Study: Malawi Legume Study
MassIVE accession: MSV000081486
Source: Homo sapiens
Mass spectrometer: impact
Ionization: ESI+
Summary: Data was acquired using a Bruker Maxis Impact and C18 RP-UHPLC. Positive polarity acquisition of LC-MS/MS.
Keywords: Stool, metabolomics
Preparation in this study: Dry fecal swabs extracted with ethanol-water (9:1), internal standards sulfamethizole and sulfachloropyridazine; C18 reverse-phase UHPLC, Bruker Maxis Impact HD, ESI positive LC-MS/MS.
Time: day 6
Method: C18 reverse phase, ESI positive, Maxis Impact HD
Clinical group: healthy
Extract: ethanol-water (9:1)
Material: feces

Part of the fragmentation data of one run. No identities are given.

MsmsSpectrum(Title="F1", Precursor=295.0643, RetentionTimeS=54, ms2={113.0234: 69, 135.9357: 120, 148.0388: 64, 153.9494: 45, 170.0493: 54, 178.2265: 54, 189.9727: 92, 191.9653: 47, 194.0473: 58, 210.0336: 47, 210.1238: 60, 213.0736: 71, 235.9701: 51, 236.0265: 113, 243.0018: 58, 254.0312: 101, 257.1165: 45, 259.0430: 83, 271.9998: 47, 272.0500: 949, 273.0505: 107, 274.0567: 64, 277.0498: 45, 290.0560: 512, 291.0056: 62, 291.0592: 62, 293.1537: 47, 295.0681: 1000})

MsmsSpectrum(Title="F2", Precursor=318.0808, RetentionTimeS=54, ms2={83.0854: 88, 135.9375: 80, 153.9483: 139, 168.0128: 66, 170.0343: 60, 171.9596: 58, 172.0402: 191, 173.9823: 63, 188.0423: 114, 189.9655: 57, 213.0727: 104, 234.0036: 63, 236.0276: 58, 254.0289: 136, 272.0490: 541, 273.0511: 85, 274.0123: 68, 274.0470: 77, 277.0555: 82, 290.0596: 393, 291.0123: 63, 293.0244: 186, 295.0644: 1000, 296.0640: 158, 300.3378: 57, 310.8654: 57, 311.0384: 248, 313.0800: 172})

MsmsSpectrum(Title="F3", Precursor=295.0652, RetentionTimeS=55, ms2={83.0885: 65, 109.1005: 62, 118.0480: 68, 135.9424: 71, 148.0465: 71, 154.0345: 74, 171.9606: 135, 173.9960: 68, 183.1337: 62, 189.9584: 106, 192.9789: 59, 193.0060: 59, 231.0829: 74, 236.0312: 138, 249.1262: 65, 249.9353: 100, 254.0336: 156, 255.2883: 71, 272.0496: 1000, 273.0403: 121, 274.0397: 74, 276.1404: 74, 277.0472: 147, 278.0512: 135, 290.0206: 79, 290.0595: 583, 293.1552: 147, 295.0634: 606})

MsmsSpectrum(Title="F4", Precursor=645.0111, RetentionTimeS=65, ms2={83.0229: 600, 170.9914: 540, 299.1255: 640, 300.0905: 460, 307.8799: 440, 322.0196: 460, 331.1288: 460, 359.2456: 460, 384.4682: 540, 412.9172: 480, 415.0566: 380, 415.9765: 600, 427.4288: 680, 429.9987: 600, 444.9565: 580, 446.8243: 360, 449.1299: 620, 452.8704: 660, 505.9522: 680, 522.4579: 700, 525.4440: 500, 537.6672: 560, 569.6700: 640, 569.7811: 560, 588.1250: 460, 593.0364: 1000, 604.8513: 400, 645.0158: 700})

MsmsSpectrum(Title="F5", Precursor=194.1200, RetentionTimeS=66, ms2={98.0595: 95, 135.0441: 279, 139.0831: 101, 147.9829: 92, 149.0409: 135, 169.9709: 49, 170.9606: 71, 171.9620: 107, 172.9518: 104, 174.9017: 49, 190.9596: 95, 194.1209: 1000})

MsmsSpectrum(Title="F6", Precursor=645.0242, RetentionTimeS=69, ms2={177.0569: 555, 204.0835: 644, 231.0305: 578, 250.9077: 511, 362.0572: 467, 368.8361: 444, 379.3689: 689, 381.0772: 1000, 392.8350: 622, 396.9525: 444, 401.9574: 689, 420.1490: 467, 435.3125: 444, 495.7586: 489, 503.3167: 777, 514.1011: 467, 524.3656: 644, 524.9743: 555, 528.9962: 555, 530.6898: 578, 544.4088: 1000, 547.5160: 578, 555.4553: 467, 573.1954: 555, 592.9695: 755, 597.9940: 600, 599.8438: 555, 645.0320: 977})

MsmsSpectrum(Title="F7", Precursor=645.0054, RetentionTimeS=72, ms2={82.9383: 424, 132.9881: 543, 224.9280: 356, 249.8828: 373, 264.9803: 644, 304.1454: 492, 313.2000: 339, 357.3358: 559, 374.9160: 543, 383.8682: 678, 395.1009: 339, 397.4095: 509, 407.0527: 593, 435.7029: 559, 469.2396: 457, 486.4878: 475, 488.2712: 339, 494.0088: 526, 496.5075: 712, 498.8205: 356, 505.0143: 492, 516.5447: 407, 518.8748: 373, 545.3395: 509, 547.4482: 390, 558.9821: 492, 593.6572: 424, 644.9988: 1000})

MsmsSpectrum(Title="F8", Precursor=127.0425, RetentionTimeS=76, ms2={82.0664: 63, 84.9590: 572, 98.0694: 79, 102.9699: 87, 105.0229: 76, 108.0425: 71, 120.9782: 65, 127.0387: 1000})

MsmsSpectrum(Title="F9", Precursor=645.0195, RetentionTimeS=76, ms2={250.0213: 453, 320.9129: 358, 354.0197: 509, 362.9396: 415, 382.3924: 396, 388.8828: 396, 391.0192: 434, 392.1282: 358, 402.0373: 396, 426.8842: 641, 435.8269: 509, 451.9792: 377, 454.5396: 415, 474.4437: 415, 480.5855: 434, 502.9977: 377, 508.0172: 679, 525.1991: 340, 537.9386: 415, 538.5806: 340, 551.7833: 622, 556.7441: 358, 562.9219: 434, 563.1505: 547, 587.2313: 396, 588.2003: 434, 606.4733: 509, 645.0189: 1000})

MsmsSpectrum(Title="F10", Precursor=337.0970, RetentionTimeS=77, ms2={84.0429: 839, 146.0137: 548, 157.0527: 548, 169.0303: 613, 182.8701: 1000, 201.0412: 710, 236.0062: 742, 236.0405: 774, 237.0273: 742, 259.9368: 871, 267.9783: 613, 269.2206: 677, 275.0235: 677, 293.7598: 742, 306.8703: 677, 308.9154: 645, 310.9179: 871, 314.1245: 903, 315.0790: 968, 319.1503: 710, 331.2231: 774, 335.1753: 774})

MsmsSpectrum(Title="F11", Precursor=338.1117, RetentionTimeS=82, ms2={140.1237: 184, 144.1100: 211, 166.0201: 211, 191.0567: 238, 196.0771: 229, 281.1738: 184, 313.9705: 174, 331.2277: 569, 331.9464: 202, 333.2181: 220, 336.2374: 275, 338.1091: 1000})

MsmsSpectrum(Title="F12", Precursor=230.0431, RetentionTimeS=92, ms2={110.0767: 51, 122.9931: 48, 140.0680: 68, 141.9598: 44, 143.9668: 61, 150.0573: 53, 163.0739: 51, 165.0182: 70, 169.0578: 104, 189.0056: 46, 201.0080: 58, 211.9921: 61, 214.0833: 48, 219.0176: 75, 226.9912: 39, 230.0417: 1000})

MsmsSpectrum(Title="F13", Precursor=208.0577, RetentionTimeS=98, ms2={144.0471: 79, 148.0422: 42, 162.0564: 1000, 163.0582: 48, 190.0495: 187})

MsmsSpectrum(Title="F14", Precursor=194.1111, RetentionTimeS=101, ms2={99.0634: 169, 99.9889: 133, 134.9396: 193, 135.0443: 1000, 155.0572: 133, 160.9977: 169, 161.0577: 102, 164.9853: 126, 170.9530: 120, 171.0055: 133, 171.9623: 96, 172.0924: 265, 175.0608: 163, 179.0042: 126, 179.1752: 145})

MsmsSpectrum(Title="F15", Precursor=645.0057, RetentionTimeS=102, ms2={276.1482: 625, 350.4319: 800, 353.2269: 1000, 354.9243: 650, 359.1008: 575, 369.3549: 575, 376.4246: 750, 411.1144: 600, 423.8647: 600, 429.4775: 625, 447.4108: 775, 455.8679: 900, 465.1535: 625, 473.5754: 700, 481.2204: 600, 487.0814: 675, 491.8591: 725, 493.9010: 675, 511.9871: 875, 517.4520: 600, 518.8943: 600, 536.2956: 875, 540.0373: 675, 555.7314: 675, 565.7068: 925, 588.7997: 700, 602.0773: 600, 606.4808: 575})

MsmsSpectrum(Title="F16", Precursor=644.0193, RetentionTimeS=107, ms2={144.0650: 71, 274.8456: 56, 329.1757: 59, 337.0969: 59, 339.0032: 84, 361.8237: 89, 376.0109: 74, 381.9573: 82, 387.0026: 61, 389.2569: 56, 394.9883: 59, 417.9927: 71, 422.2058: 64, 468.1705: 56, 471.8189: 115, 486.5710: 79, 491.9646: 117, 502.7598: 56, 513.2470: 89, 517.3451: 64, 528.3789: 79, 541.9071: 56, 555.9604: 59, 606.2063: 56, 606.9517: 56, 608.6808: 56, 621.5878: 84, 644.0136: 1000})

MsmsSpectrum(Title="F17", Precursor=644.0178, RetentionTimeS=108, ms2={156.0064: 74, 230.9505: 74, 334.0799: 84, 336.0904: 94, 337.2048: 77, 364.0212: 74, 373.1356: 106, 375.9889: 129, 378.4161: 103, 405.2164: 81, 435.3708: 84, 461.8171: 81, 463.2924: 84, 473.5041: 81, 474.8278: 77, 512.0171: 77, 517.3109: 103, 548.0394: 74, 571.4171: 113, 577.2003: 74, 582.0493: 94, 584.1077: 177, 589.7314: 97, 614.9246: 90, 615.0541: 113, 626.2532: 84, 641.4907: 97, 644.0120: 1000})

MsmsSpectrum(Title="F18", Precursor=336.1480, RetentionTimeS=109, ms2={116.0616: 86, 130.0641: 78, 150.0455: 98, 157.0464: 106, 157.0888: 137, 176.9373: 94, 199.1058: 75, 203.0194: 122, 208.2357: 137, 215.0232: 82, 217.8847: 71, 219.0264: 110, 219.1008: 78, 230.1499: 90, 235.1171: 106, 237.0287: 86, 257.1102: 102, 278.9064: 102, 284.0758: 145, 291.1040: 90, 296.8636: 75, 311.1877: 75, 314.9178: 78, 319.0243: 75, 326.1136: 98, 331.2137: 314, 334.2173: 118, 336.1503: 1000})

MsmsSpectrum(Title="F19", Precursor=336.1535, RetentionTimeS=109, ms2={79.0542: 102, 90.0557: 89, 120.0818: 89, 126.0540: 140, 140.9881: 111, 156.0757: 102, 163.0070: 102, 189.0510: 140, 201.1200: 111, 203.0604: 102, 211.1230: 128, 232.9269: 119, 234.0963: 85, 245.0363: 94, 246.9828: 98, 247.0129: 94, 247.1451: 85, 260.0534: 179, 261.0702: 145, 302.9431: 106, 308.0114: 85, 314.9865: 106, 319.1251: 170, 319.2899: 85, 326.9207: 106, 331.2187: 115, 332.9324: 89, 336.1555: 1000})

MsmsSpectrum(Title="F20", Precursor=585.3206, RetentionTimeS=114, ms2={75.0439: 166, 143.1272: 98, 171.1092: 112, 185.1264: 79, 186.0699: 70, 198.1584: 96, 217.0909: 138, 217.1209: 292, 254.1496: 90, 272.1342: 81, 311.9883: 90, 314.1703: 1000, 315.1709: 143, 323.9065: 93, 341.2632: 73, 396.9322: 90, 413.3763: 73, 415.2213: 208, 417.2189: 70, 433.9738: 79, 453.2983: 84, 482.7384: 118, 489.9948: 90, 513.8533: 90, 513.9376: 79, 552.1046: 90, 559.5646: 81, 585.3245: 427})

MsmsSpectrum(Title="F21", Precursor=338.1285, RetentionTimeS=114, ms2={154.9305: 258, 156.0704: 215, 173.9618: 237, 176.0735: 1000, 181.9754: 247, 188.8129: 204, 188.9976: 194, 201.9723: 247, 225.8547: 301, 225.9368: 312, 239.0301: 366, 239.9618: 237, 284.9489: 194, 297.0820: 376, 304.0177: 237, 304.9822: 204, 305.1718: 226, 312.9150: 215, 314.0238: 452, 316.0716: 172, 319.7135: 172, 321.1117: 258, 331.2176: 516, 333.4106: 204, 336.1184: 247})

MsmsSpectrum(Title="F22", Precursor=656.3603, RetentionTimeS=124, ms2={191.1026: 68, 194.0897: 98, 201.1275: 71, 202.0250: 71, 204.0722: 82, 241.1476: 84, 242.9770: 92, 294.8760: 73, 296.1734: 125, 322.9676: 82, 323.0594: 92, 356.8828: 82, 359.3352: 65, 366.6621: 73, 385.2075: 440, 386.2016: 190, 396.1174: 90, 422.8168: 87, 440.0544: 90, 528.7151: 120, 541.0127: 65, 573.0706: 76, 577.9683: 76, 593.4034: 82, 594.1804: 84, 621.5965: 90, 627.7906: 95, 656.3566: 1000})

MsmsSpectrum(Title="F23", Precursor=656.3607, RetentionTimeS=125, ms2={113.0249: 120, 138.0525: 190, 171.1103: 166, 191.1095: 125, 204.0890: 96, 204.1268: 130, 269.0583: 94, 278.1417: 96, 288.1578: 314, 296.1477: 75, 336.1104: 112, 341.0841: 81, 351.2174: 120, 385.2074: 693, 386.2265: 143, 387.1037: 104, 387.2156: 101, 425.7152: 75, 475.1761: 88, 503.4252: 75, 533.1514: 75, 572.0356: 75, 577.6558: 101, 600.9138: 101, 605.1530: 83, 623.1113: 78, 654.6084: 94, 656.3575: 1000})

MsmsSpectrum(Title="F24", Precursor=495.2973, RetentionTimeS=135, ms2={112.1111: 60, 129.1402: 98, 132.0342: 36, 147.0463: 113, 148.0479: 36, 204.0972: 62, 205.1083: 51, 223.9826: 62, 267.9558: 44, 270.9889: 39, 271.0349: 48, 275.1805: 60, 279.9553: 44, 294.1929: 101, 302.1618: 41, 319.0370: 39, 323.0848: 40, 340.0542: 41, 347.2403: 39, 375.2460: 159, 400.0773: 36, 414.1228: 40, 433.6726: 37, 444.4893: 44, 473.0143: 39, 473.9600: 40, 493.2369: 45, 495.2949: 1000})

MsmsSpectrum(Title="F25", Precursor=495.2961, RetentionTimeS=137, ms2={116.9754: 58, 119.0501: 83, 129.1389: 175, 147.0432: 240, 171.0787: 77, 185.0620: 58, 204.1043: 159, 205.1023: 69, 214.1919: 99, 229.2065: 65, 261.9706: 71, 264.9429: 65, 265.0868: 107, 299.1636: 67, 312.0150: 60, 323.1074: 65, 363.0982: 77, 375.2371: 192, 376.2467: 71, 383.9524: 69, 390.9632: 65, 436.4681: 65, 445.0443: 79, 459.1726: 81, 466.0677: 58, 476.2622: 99, 493.2833: 373, 495.2949: 1000})

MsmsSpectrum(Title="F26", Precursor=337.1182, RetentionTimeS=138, ms2={86.0994: 919, 107.0577: 838, 118.0626: 703, 141.0025: 811, 141.0723: 568, 163.0430: 919, 171.0556: 838, 175.1237: 892, 186.9183: 649, 187.1151: 838, 191.1129: 568, 192.1167: 595, 192.8888: 649, 210.9355: 540, 211.0621: 568, 223.9136: 892, 226.0238: 514, 241.0448: 703, 245.1001: 892, 247.1888: 540, 274.0673: 838, 275.1454: 649, 288.9554: 703, 296.1589: 568, 315.8579: 1000, 327.1496: 568, 331.2265: 730, 335.1216: 784})

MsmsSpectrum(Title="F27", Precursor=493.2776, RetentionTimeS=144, ms2={118.0425: 40, 119.0498: 107, 120.0199: 43, 120.0588: 84, 129.1396: 55, 140.0741: 41, 149.0010: 44, 155.1211: 41, 191.0891: 41, 223.0722: 45, 229.2006: 66, 231.0982: 47, 241.0359: 47, 251.0741: 98, 251.2052: 49, 253.0293: 45, 253.0894: 69, 265.0862: 64, 327.0818: 40, 342.0170: 39, 360.4071: 40, 396.9294: 40, 407.0622: 39, 431.0879: 52, 434.0538: 58, 466.2849: 44, 476.2592: 41, 493.2797: 1000})

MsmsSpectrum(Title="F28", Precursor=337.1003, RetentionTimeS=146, ms2={84.0446: 537, 99.0575: 373, 123.0118: 358, 189.0742: 343, 195.1524: 522, 206.9237: 284, 211.0792: 567, 217.0407: 284, 221.9362: 298, 225.0059: 343, 241.0654: 567, 256.0024: 298, 260.0358: 388, 278.9294: 298, 290.9544: 314, 292.0662: 343, 297.0988: 403, 300.0315: 522, 302.0111: 478, 302.0977: 343, 305.9531: 373, 311.1877: 343, 313.1483: 373, 314.0126: 1000, 314.0734: 373, 315.0470: 567, 327.3739: 314, 335.1663: 433})

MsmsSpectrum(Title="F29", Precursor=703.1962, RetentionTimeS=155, ms2={75.0424: 96, 100.8621: 74, 127.0400: 74, 162.0548: 1000, 163.0612: 117, 190.0496: 149, 208.0545: 191, 316.0984: 98, 318.0360: 85, 352.0443: 77, 402.1789: 85, 442.7075: 125, 493.4468: 77, 500.0471: 146, 534.2264: 88, 541.1484: 130, 568.3557: 77, 586.4266: 88, 593.8165: 101, 594.7598: 98, 599.4965: 82, 611.8334: 85, 644.0176: 252, 667.1744: 146, 668.0459: 82, 685.2185: 93, 699.8622: 77, 701.3016: 117})

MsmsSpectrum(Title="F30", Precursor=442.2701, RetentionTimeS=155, ms2={107.9015: 115, 147.0425: 206, 149.0510: 82, 203.9456: 94, 204.0999: 79, 205.1367: 121, 206.1183: 923, 207.1248: 171, 218.1159: 88, 264.0528: 94, 268.1280: 82, 277.1896: 253, 278.1923: 124, 284.7516: 118, 294.2211: 506, 295.2001: 97, 298.0898: 88, 302.0303: 79, 311.1047: 82, 316.7246: 91, 317.1340: 91, 330.1901: 100, 380.0930: 109, 410.8467: 82, 425.2380: 115, 438.2267: 94, 440.2540: 1000, 442.2676: 665})

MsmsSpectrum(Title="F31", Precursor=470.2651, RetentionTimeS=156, ms2={106.1333: 80, 117.0349: 285, 137.0637: 99, 145.0316: 116, 161.0106: 89, 164.0686: 70, 176.0845: 68, 177.0544: 411, 206.1205: 145, 207.1176: 126, 223.1521: 114, 236.1362: 251, 255.1286: 72, 275.1794: 80, 294.2144: 321, 295.2241: 104, 308.2096: 133, 314.1748: 85, 314.9111: 80, 324.2340: 184, 334.9056: 97, 335.1013: 72, 345.8879: 85, 398.8210: 80, 415.2064: 75, 424.3937: 77, 429.8941: 82, 470.2635: 1000})

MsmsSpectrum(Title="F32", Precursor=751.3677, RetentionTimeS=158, ms2={138.0555: 423, 147.0448: 87, 168.0661: 312, 169.0705: 100, 171.1116: 154, 186.0745: 211, 199.1046: 130, 204.0873: 417, 205.0938: 160, 294.0954: 87, 347.1926: 79, 366.1347: 1000, 367.1466: 182, 405.0617: 95, 426.2250: 130, 466.3987: 87, 469.1904: 111, 491.4212: 81, 545.2946: 398, 546.3059: 171, 567.7484: 103, 589.3109: 130, 612.9943: 87, 615.5201: 81, 636.9687: 87, 640.3593: 119, 670.3431: 168, 701.1899: 89})

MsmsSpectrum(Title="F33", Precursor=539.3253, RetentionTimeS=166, ms2={84.0801: 100, 147.0471: 575, 166.0916: 137, 171.1534: 91, 198.1852: 88, 206.1209: 231, 248.9848: 172, 277.1950: 291, 300.3762: 122, 326.2099: 88, 350.9644: 109, 351.1152: 91, 356.9398: 128, 377.1119: 91, 386.0451: 91, 393.2999: 106, 399.6955: 119, 430.1555: 94, 430.6898: 100, 436.1920: 88, 452.0502: 94, 452.9780: 119, 469.7968: 144, 471.0554: 103, 473.5742: 94, 478.6787: 97, 531.2141: 134, 539.3205: 1000})

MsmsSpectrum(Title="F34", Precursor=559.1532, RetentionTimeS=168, ms2={91.0366: 89, 109.0310: 174, 146.9786: 105, 162.0552: 1000, 188.0995: 84, 190.0550: 182, 191.0361: 79, 193.0675: 76, 195.0835: 100, 208.0614: 411, 304.0932: 97, 337.1102: 92, 344.1232: 95, 348.1481: 76, 352.1030: 205, 366.0198: 76, 366.4177: 97, 395.9598: 111, 401.1346: 82, 409.1067: 84, 414.0174: 76, 414.6917: 76, 455.1438: 79, 473.2644: 79, 488.1557: 87, 496.1163: 108, 497.7300: 79, 557.2430: 82})

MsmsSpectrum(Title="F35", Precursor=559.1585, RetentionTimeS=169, ms2={142.1030: 77, 162.0563: 1000, 187.1034: 77, 202.0363: 99, 202.0880: 104, 208.0591: 323, 251.1543: 99, 256.1030: 82, 260.0486: 77, 275.1798: 74, 306.0958: 74, 308.0030: 93, 313.0664: 77, 316.0820: 148, 336.0901: 90, 337.1525: 110, 352.0992: 96, 393.1434: 88, 428.0682: 82, 443.0743: 85, 456.0852: 82, 464.5083: 90, 482.2177: 88, 489.6945: 77, 532.7234: 79, 540.1198: 85, 542.8426: 74, 556.6474: 90})

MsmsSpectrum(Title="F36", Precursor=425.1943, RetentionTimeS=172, ms2={139.0643: 64, 159.0877: 44, 172.1034: 53, 230.1029: 66, 244.0825: 53, 258.1361: 34, 303.1335: 1000, 304.1396: 234, 331.2133: 34, 423.1509: 40, 425.1924: 386})

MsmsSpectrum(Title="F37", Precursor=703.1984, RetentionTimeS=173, ms2={120.0830: 75, 144.0403: 72, 162.0563: 1000, 190.0498: 425, 193.0502: 92, 208.0657: 116, 316.0823: 147, 322.9758: 77, 334.0988: 77, 352.1123: 181, 402.0366: 72, 409.0793: 99, 416.9029: 85, 423.2157: 85, 466.1555: 118, 483.1516: 89, 491.6835: 99, 553.6041: 72, 580.0554: 77, 596.8390: 75, 601.1694: 92, 620.2230: 128, 638.8759: 75, 644.0101: 147, 644.5571: 82, 671.5982: 75, 678.0565: 77, 703.2032: 625})

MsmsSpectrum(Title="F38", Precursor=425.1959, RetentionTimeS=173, ms2={117.9950: 33, 133.0671: 42, 139.0620: 131, 159.0914: 36, 160.0898: 48, 169.0773: 30, 171.0881: 35, 172.1006: 30, 201.1084: 38, 211.0008: 33, 229.0947: 35, 229.1507: 42, 244.0853: 61, 258.1334: 32, 286.1317: 32, 286.1591: 36, 289.1165: 34, 303.1331: 1000, 304.1391: 362, 305.1415: 54, 307.0652: 34, 331.2256: 33, 341.1353: 34, 343.1497: 31, 378.9868: 45, 380.0893: 32, 423.1537: 33, 425.1934: 611})

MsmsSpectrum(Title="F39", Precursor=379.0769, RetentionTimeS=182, ms2={83.0861: 56, 95.0835: 56, 120.0182: 54, 146.0637: 50, 183.1564: 69, 195.0468: 52, 199.0225: 65, 214.1249: 65, 224.0110: 50, 229.0428: 74, 241.0935: 76, 242.0894: 67, 253.1686: 59, 254.0957: 54, 260.1296: 67, 274.0647: 59, 295.0179: 52, 298.1201: 82, 313.3859: 67, 315.1150: 59, 321.0329: 63, 331.2229: 108, 333.0990: 76, 334.0762: 56, 337.2010: 54, 352.0687: 67, 358.3954: 65, 379.0754: 1000})

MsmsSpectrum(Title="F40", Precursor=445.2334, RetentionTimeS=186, ms2={118.0364: 32, 122.0129: 39, 122.0378: 33, 128.0636: 34, 133.0761: 30, 137.0600: 800, 138.0589: 84, 140.0648: 40, 179.0719: 93, 187.1299: 33, 196.0971: 30, 203.0509: 39, 246.1137: 33, 250.1435: 978, 251.1513: 93, 266.9376: 34, 267.1707: 577, 268.1750: 150, 282.0366: 30, 301.1385: 34, 373.1991: 32, 378.8640: 34, 398.0661: 32, 420.0315: 33, 426.7989: 32, 427.1961: 32, 430.1701: 37, 445.2321: 1000})

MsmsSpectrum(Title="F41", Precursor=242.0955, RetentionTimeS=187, ms2={137.0615: 278, 138.0612: 24, 150.0729: 18, 160.9925: 56, 172.9925: 19, 177.0566: 15, 177.0826: 16, 179.0026: 95, 181.0542: 17, 184.0656: 20, 191.0706: 19, 192.0058: 31, 192.0808: 31, 193.0148: 18, 195.0340: 16, 197.0126: 66, 199.0640: 19, 201.0084: 25, 210.0197: 30, 215.0218: 36, 221.0144: 24, 221.1474: 20, 228.0344: 15, 229.0856: 35, 242.0951: 1000})

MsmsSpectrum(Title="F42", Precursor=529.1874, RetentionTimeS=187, ms2={97.8912: 88, 132.1011: 91, 158.0755: 77, 164.0826: 108, 174.0549: 80, 230.0504: 77, 249.0484: 122, 278.0790: 80, 283.0633: 77, 320.9397: 80, 321.1892: 77, 327.3863: 146, 394.1407: 99, 416.0654: 77, 428.2853: 86, 429.8774: 97, 431.2373: 157, 442.0485: 97, 468.1594: 88, 483.1830: 1000, 484.1821: 138, 484.6930: 94, 486.1683: 365, 501.0164: 91, 504.2284: 86, 506.6158: 97, 526.1602: 86, 529.1911: 555})

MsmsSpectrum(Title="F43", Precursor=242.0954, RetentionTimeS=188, ms2={100.0747: 75, 122.0406: 45, 126.0260: 42, 137.0600: 488, 152.0316: 37, 156.0310: 54, 160.9892: 72, 173.0099: 37, 179.0037: 154, 183.0641: 44, 187.0793: 41, 192.0827: 60, 197.0126: 78, 198.0109: 64, 202.0582: 44, 206.0759: 41, 208.0713: 45, 215.0018: 40, 215.0246: 126, 216.0286: 47, 221.9408: 48, 222.0840: 45, 223.0962: 57, 228.0307: 67, 229.0882: 108, 235.0305: 57, 236.0943: 75, 242.0945: 1000})

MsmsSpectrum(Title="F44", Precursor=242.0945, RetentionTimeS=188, ms2={122.0330: 65, 128.1071: 88, 137.0611: 201, 140.9811: 82, 147.9581: 129, 151.0762: 116, 159.0930: 71, 160.0400: 92, 174.0455: 102, 179.0035: 228, 181.0766: 102, 182.0938: 119, 187.0805: 85, 192.0089: 146, 197.0159: 170, 208.9362: 78, 209.0707: 102, 214.0692: 153, 215.0240: 136, 220.0764: 92, 221.0809: 119, 222.9390: 85, 227.9316: 126, 229.1210: 85, 237.1149: 116, 238.0079: 126, 239.9922: 109, 242.0935: 1000})

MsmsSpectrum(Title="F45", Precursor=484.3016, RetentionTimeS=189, ms2={112.0860: 68, 138.0672: 72, 195.1105: 61, 212.1052: 81, 217.0232: 72, 222.2680: 93, 225.0986: 68, 227.1793: 70, 242.0934: 77, 260.9362: 75, 265.0485: 66, 276.9368: 63, 293.1682: 66, 293.2100: 75, 315.1985: 59, 323.0277: 66, 339.0677: 63, 339.9008: 61, 359.1183: 77, 400.6920: 72, 401.4654: 68, 402.9837: 68, 410.1986: 63, 414.9281: 79, 427.1441: 77, 428.2573: 77, 445.5124: 66, 484.3035: 1000})

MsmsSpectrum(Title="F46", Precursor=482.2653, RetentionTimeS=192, ms2={110.0719: 193, 133.1001: 119, 147.0444: 1000, 153.0596: 145, 156.0748: 197, 171.1498: 130, 178.0521: 167, 181.1012: 175, 188.1794: 119, 206.1180: 297, 207.1192: 141, 277.1885: 119, 290.0476: 193, 318.2194: 149, 329.2077: 134, 336.1778: 197, 336.2275: 833, 337.2326: 669, 338.2357: 164, 368.7372: 156, 373.0758: 126, 421.6576: 126, 438.3049: 305, 439.3150: 164, 440.3281: 130, 462.9673: 126, 465.4438: 123, 482.2611: 963})

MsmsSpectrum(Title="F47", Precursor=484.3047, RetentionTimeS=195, ms2={86.0982: 22, 110.0728: 49, 139.0527: 23, 151.1145: 37, 156.0784: 103, 206.1175: 23, 210.0453: 23, 261.1600: 26, 270.0811: 28, 277.9273: 23, 283.0560: 24, 300.9957: 24, 319.2361: 26, 331.1729: 25, 384.3038: 24, 391.6572: 24, 396.7453: 31, 411.0674: 23, 418.4738: 27, 420.2966: 29, 420.4579: 21, 434.8633: 25, 438.3088: 57, 445.1435: 32, 462.0209: 23, 468.1658: 25, 482.3269: 22, 484.3024: 1000})

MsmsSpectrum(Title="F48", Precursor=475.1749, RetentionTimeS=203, ms2={127.0512: 95, 133.0684: 80, 167.0230: 77, 182.0921: 86, 197.0789: 77, 211.1192: 80, 217.0660: 83, 225.0989: 192, 240.1385: 109, 241.0987: 80, 257.1282: 95, 276.1075: 95, 299.1375: 1000, 300.1469: 195, 366.4293: 95, 371.0829: 92, 374.1909: 103, 409.0742: 83, 411.1523: 80, 416.1163: 97, 422.8247: 92, 432.1837: 83, 436.4505: 83, 442.4971: 80, 463.2273: 109, 466.8336: 112, 468.0186: 80, 475.1723: 484})

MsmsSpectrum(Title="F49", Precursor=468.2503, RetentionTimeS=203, ms2={128.0975: 77, 156.0802: 181, 199.0456: 74, 211.1267: 125, 212.1357: 67, 244.9705: 65, 245.1234: 70, 247.0491: 104, 263.0565: 77, 270.1331: 211, 272.1564: 107, 283.1494: 74, 285.1551: 246, 286.1733: 81, 288.1696: 77, 343.1727: 65, 344.1739: 1000, 345.1727: 193, 359.0423: 88, 372.7086: 67, 378.1047: 70, 379.1826: 95, 422.3599: 91, 443.9384: 77, 457.0827: 77, 466.2367: 193, 466.2975: 348, 468.2501: 193})

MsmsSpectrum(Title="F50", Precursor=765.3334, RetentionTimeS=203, ms2={137.0593: 170, 147.0551: 100, 164.0738: 95, 194.0068: 93, 207.0717: 105, 264.0611: 93, 343.1635: 141, 344.1657: 103, 346.1471: 98, 396.2289: 95, 416.1752: 85, 480.8480: 93, 501.1815: 85, 519.0822: 95, 519.2012: 1000, 520.1959: 262, 521.2040: 93, 551.5989: 98, 578.7681: 87, 595.2706: 80, 640.2515: 123, 644.5770: 103, 644.9935: 103, 680.3157: 103, 730.6945: 80, 746.5333: 82, 763.3181: 111, 765.3312: 897})

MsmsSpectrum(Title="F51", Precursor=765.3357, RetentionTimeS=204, ms2={163.0550: 75, 202.0842: 43, 204.1100: 39, 268.9620: 40, 325.1538: 47, 343.1693: 144, 362.1701: 39, 408.2551: 40, 411.6593: 48, 437.1988: 40, 440.1315: 44, 501.1756: 81, 519.1390: 61, 519.1968: 1000, 520.2028: 354, 521.2139: 73, 562.1282: 48, 609.0909: 38, 640.2542: 71, 640.7827: 42, 641.2668: 63, 642.0045: 44, 676.2775: 40, 697.1527: 54, 697.9985: 38, 712.5018: 40, 763.3190: 150, 765.3336: 794})
